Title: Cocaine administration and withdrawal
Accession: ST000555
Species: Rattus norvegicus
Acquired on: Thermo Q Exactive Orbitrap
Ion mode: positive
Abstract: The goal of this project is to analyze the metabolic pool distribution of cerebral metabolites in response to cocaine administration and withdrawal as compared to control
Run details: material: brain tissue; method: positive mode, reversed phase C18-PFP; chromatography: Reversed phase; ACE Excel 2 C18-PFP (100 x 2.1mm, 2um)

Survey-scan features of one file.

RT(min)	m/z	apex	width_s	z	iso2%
0.64	790.4	4.6e4	4	1	-
0.64	902.7	4.4e4	2	-	-
0.64	995.3	4.4e4	2	-	-
0.64	828.5	3.9e4	5	1	-
0.64	836.9	3.8e4	5	-	-
0.64	978.2	3.7e4	5	-	-
0.64	845.0	3.7e4	3	-	-
0.64	947.2	3.6e4	2	-	-
0.64	563.8	3.5e4	7	-	-
0.64	977.4	3.5e4	5	-	-
0.64	784.1	3.5e4	2	-	-
0.64	834.3	3.4e4	4	-	-
0.64	712.5	3.3e4	3	-	-
0.64	446.8	3.2e4	5	-	-
0.64	816.7	3.1e4	2	-	-
0.64	863.1	3.0e4	3	-	-
0.64	126.2	7.1e4	2	-	-
0.64	340.1	4.3e4	2	-	-
0.64	165.1	3.8e4	2	-	-
0.64	993.1	3.7e4	4	-	-
0.64	652.7	3.6e4	5	-	-
0.64	872.7	3.4e4	3	-	-
0.65	108.0	1.1e5	2	-	-
0.65	340.9	8.2e4	2	-	-
0.65	245.0	6.6e4	2	-	-
0.65	430.9	6.5e4	2	-	-
0.65	226.2	3.3e4	1	-	-
0.65	992.5	3.1e4	3	-	-
0.65	362.7	9.9e4	2	1	-
0.65	370.7	5.2e4	3	1	-
0.65	272.3	4.7e4	2	-	-
0.65	236.1	4.2e4	1	-	-
0.65	293.0	3.2e4	2	-	-
0.65	330.8	3.2e4	2	-	-
0.65	312.1	2.9e4	2	-	-
0.66	236.9	6.8e4	2	-	-
0.66	428.3	4.2e4	1	-	-
0.67	273.0	1.0e5	2	1	-
0.67	306.0	9.4e4	2	-	-
0.67	207.2	9.2e4	2	-	-
0.67	174.2	6.8e4	2	-	-
0.67	326.9	6.3e4	3	-	-
0.68	367.8	9.4e4	2	-	-
0.68	245.7	6.0e4	2	-	-
0.68	472.2	5.1e4	3	-	-
0.68	202.1	4.5e4	4	-	-
0.68	374.1	3.8e4	7	-	-
0.68	225.4	3.1e4	2	-	-
0.69	357.0	1.1e5	3	1	26
0.69	187.2	9.2e4	4	-	-
0.69	241.1	9.0e4	2	1	-
0.69	183.1	8.3e4	2	-	-
0.69	374.9	7.7e4	2	1	-
0.69	332.1	5.4e4	3	-	-
0.69	356.0	4.7e4	2	-	-
0.69	249.1	4.0e4	2	1	-
0.69	201.3	3.2e4	3	-	-
0.69	200.1	3.2e4	3	-	-
0.69	313.7	3.0e4	2	-	-
0.69	345.7	2.9e4	2	-	-
0.69	465.8	1.0e5	2	1	-
0.69	481.9	6.9e4	2	-	-
0.69	319.8	5.6e4	2	-	-
0.69	343.8	4.6e4	2	-	-
0.69	309.2	4.6e4	3	-	-
0.69	378.1	4.4e4	4	1	-
0.69	368.9	4.3e4	2	1	-
0.69	339.0	3.7e4	2	-	-
0.69	345.0	2.8e4	3	-	-
0.70	376.6	9.1e4	2	-	-
0.70	145.2	8.1e4	4	-	-
0.70	159.1	7.7e4	2	-	-
0.70	261.1	7.2e4	2	-	-
0.70	199.2	5.6e4	4	-	-
0.70	458.7	5.6e4	5	-	-
0.70	268.1	5.0e4	3	-	-
0.70	464.8	4.8e4	3	-	-
0.70	537.9	4.2e4	4	-	-
0.70	336.2	3.4e4	6	-	-
0.70	471.3	3.1e4	3	-	-
0.71	197.0	1.1e5	3	-	-
0.71	129.2	6.1e4	2	-	-
0.71	304.3	5.9e4	2	-	-
0.71	489.9	5.3e4	2	1	-
0.71	432.7	5.2e4	2	-	-
0.71	247.2	5.2e4	3	-	-
0.71	223.1	4.4e4	3	-	-
0.71	522.7	4.3e4	2	-	-
0.71	123.2	3.9e4	3	-	-
0.71	284.0	3.7e4	6	-	-
0.71	422.9	3.2e4	2	-	-
0.71	352.9	3.1e4	3	-	-
0.71	431.9	2.9e4	3	-	-
0.71	196.1	9.2e4	2	-	-
0.71	283.0	9.2e4	2	-	-
0.71	529.8	8.0e4	2	1	11
0.71	627.6	5.4e4	2	-	-
0.71	221.3	3.5e4	2	-	-
0.71	620.8	2.8e4	2	1	-
0.72	455.0	7.0e4	2	1	-
